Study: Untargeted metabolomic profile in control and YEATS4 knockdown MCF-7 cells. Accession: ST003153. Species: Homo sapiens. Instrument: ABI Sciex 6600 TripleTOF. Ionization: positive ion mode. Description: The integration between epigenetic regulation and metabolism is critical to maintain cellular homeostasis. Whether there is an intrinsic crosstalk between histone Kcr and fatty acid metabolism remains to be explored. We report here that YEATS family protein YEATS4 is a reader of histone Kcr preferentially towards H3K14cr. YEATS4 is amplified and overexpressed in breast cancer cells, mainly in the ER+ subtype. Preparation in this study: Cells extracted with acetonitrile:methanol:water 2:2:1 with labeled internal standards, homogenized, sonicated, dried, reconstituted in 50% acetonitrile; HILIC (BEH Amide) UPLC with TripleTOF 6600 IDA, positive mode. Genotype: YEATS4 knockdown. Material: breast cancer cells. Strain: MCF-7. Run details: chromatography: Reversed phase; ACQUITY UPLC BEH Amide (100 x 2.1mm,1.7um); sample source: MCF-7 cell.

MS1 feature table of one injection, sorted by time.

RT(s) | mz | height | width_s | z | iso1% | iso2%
182 | 176.044 | 1.8e3 | 3 | - | - | -
182 | 126.025 | 1.0e4 | 2 | - | - | -
182 | 316.098 | 5.6e3 | 3 | - | - | -
182 | 74.933 | 3.9e3 | 13 | - | - | -
182 | 472.115 | 3.7e3 | 3 | 1 | 23 | -
182 | 121.043 | 1.7e3 | 3 | - | - | -
183 | 288.228 | 1.1e4 | 4 | 1 | 17 | -
183 | 152.061 | 6.3e3 | 3 | - | - | -
183 | 298.125 | 6.2e3 | 4 | - | - | -
183 | 166.078 | 4.0e3 | 3 | - | - | -
183 | 112.054 | 3.8e3 | 3 | - | - | -
183 | 250.996 | 3.3e3 | 6 | - | - | -
183 | 440.294 | 2.0e3 | 7 | - | - | -
183 | 386.306 | 1.7e3 | 6 | 1 | 25 | -
184 | 266.099 | 9.2e3 | 6 | 1 | 16 | -
184 | 124.091 | 6.4e3 | 25 | - | - | -
184 | 167.087 | 5.4e3 | 36 | - | - | -
184 | 130.069 | 4.9e3 | 6 | 1 | 11 | -
184 | 111.058 | 4.0e3 | 36 | - | - | -
184 | 210.141 | 2.8e3 | 17 | - | - | -
184 | 293.065 | 1.9e3 | 2 | - | - | -
184 | 426.279 | 6.8e3 | 3 | 1 | 26 | 4
184 | 218.100 | 4.1e3 | 14 | - | - | -
184 | 145.080 | 4.0e3 | 14 | - | - | -
185 | 150.060 | 9.0e3 | 17 | 1 | 9 | -
185 | 231.179 | 7.9e3 | 6 | 1 | 14 | 3
185 | 192.076 | 7.8e3 | 3 | - | - | -
185 | 146.068 | 4.9e3 | 3 | - | - | -
185 | 230.024 | 4.8e3 | 3 | - | - | -
185 | 133.036 | 2.6e3 | 3 | - | - | -
185 | 236.041 | 2.4e3 | 3 | - | - | -
185 | 271.052 | 1.6e3 | 3 | - | - | -
187 | 148.047 | 8.0e3 | 4 | - | - | -
187 | 254.127 | 2.8e3 | 5 | 1 | 22 | -
187 | 286.212 | 2.4e3 | 4 | 1 | 19 | -
187 | 174.108 | 2.0e3 | 16 | - | - | -
188 | 152.075 | 5.6e3 | 4 | - | - | -
189 | 249.137 | 3.3e3 | 4 | 1 | 13 | -
189 | 360.288 | 3.1e3 | 5 | 1 | 24 | -
189 | 295.176 | 1.9e3 | 5 | 1 | 22 | -
190 | 358.272 | 3.7e3 | 5 | 1 | 18 | -
190 | 89.044 | 1.7e3 | 3 | - | - | -
192 | 260.080 | 1.6e3 | 6 | - | - | -
193 | 274.212 | 1.0e4 | 4 | - | - | -
193 | 297.135 | 6.0e3 | 4 | - | - | -
193 | 455.207 | 3.5e3 | 4 | - | - | -
193 | 228.107 | 3.2e3 | 4 | - | - | -
193 | 250.089 | 2.7e3 | 4 | - | - | -
193 | 313.102 | 1.7e3 | 4 | - | - | -
194 | 447.245 | 5.5e3 | 4 | 1 | 21 | -
194 | 469.228 | 2.3e3 | 4 | 1 | 25 | -
194 | 208.177 | 2.1e3 | 14 | - | - | -
195 | 123.059 | 6.6e3 | 22 | - | - | -
195 | 232.928 | 1.8e3 | 22 | 1 | 11 | 38
196 | 262.991 | 2.7e3 | 32 | - | - | -
197 | 254.112 | 6.6e3 | 4 | 1 | 15 | -
197 | 266.117 | 5.3e3 | 19 | - | - | -
197 | 180.984 | 4.5e3 | 32 | - | - | -
197 | 107.052 | 2.3e3 | 11 | - | - | -
197 | 402.221 | 1.6e3 | 4 | 1 | 31 | -
197 | 302.208 | 1.6e3 | 4 | - | - | -
197 | 377.161 | 4.6e3 | 4 | 1 | 25 | -
198 | 98.074 | 1.8e3 | 8 | - | - | -
198 | 82.054 | 1.5e3 | 40 | - | - | -
199 | 267.144 | 2.1e3 | 3 | - | - | -
200 | 124.028 | 8.7e3 | 18 | 1 | 16 | -
200 | 120.084 | 5.8e3 | 4 | - | - | -
200 | 333.096 | 5.5e3 | 3 | 1 | 13 | 7
200 | 277.130 | 2.8e3 | 4 | 1 | 18 | -
200 | 259.117 | 2.0e3 | 4 | - | - | -
200 | 340.199 | 3.9e3 | 4 | - | - | -
200 | 272.196 | 2.4e3 | 5 | - | - | -
201 | 332.256 | 6.0e3 | 3 | 1 | 21 | -
202 | 233.137 | 2.7e3 | 5 | - | - | -
203 | 201.119 | 2.6e3 | 4 | 1 | 12 | -
203 | 245.068 | 2.1e3 | 7 | 1 | 16 | -
204 | 127.101 | 1.4e4 | 6 | 1 | 8 | -
204 | 159.033 | 1.1e4 | 5 | 1 | 8 | -
204 | 575.148 | 1.1e4 | 3 | 1 | 26 | 13
204 | 367.071 | 1.0e4 | 5 | 1 | 14 | 3
204 | 537.190 | 6.3e3 | 4 | 1 | 39 | 9
204 | 328.152 | 5.7e3 | 6 | 1 | 26 | -
204 | 119.039 | 4.6e3 | 6 | - | - | -
204 | 395.193 | 4.5e3 | 5 | 1 | 25 | -
204 | 302.208 | 3.9e3 | 3 | 1 | 23 | -
204 | 330.240 | 3.5e3 | 3 | 1 | 17 | -
204 | 404.158 | 3.4e3 | 6 | 1 | 20 | -
204 | 110.037 | 3.1e3 | 4 | - | - | -
204 | 83.000 | 2.9e3 | 13 | - | - | -
204 | 357.202 | 2.8e3 | 6 | - | - | -
204 | 566.288 | 2.5e3 | 3 | 1 | 39 | -
204 | 588.270 | 1.8e3 | 3 | - | - | -
204 | 635.161 | 1.7e3 | 3 | - | - | -
204 | 341.169 | 1.6e3 | 5 | - | - | -
205 | 208.177 | 2.7e3 | 12 | - | - | -
205 | 80.051 | 2.1e3 | 4 | - | - | -
206 | 180.108 | 3.8e3 | 3 | - | - | -
207 | 260.967 | 1.5e3 | 26 | - | - | -
207 | 338.981 | 7.7e3 | 29 | 1 | 11 | -
207 | 414.970 | 4.5e3 | 24 | - | - | -
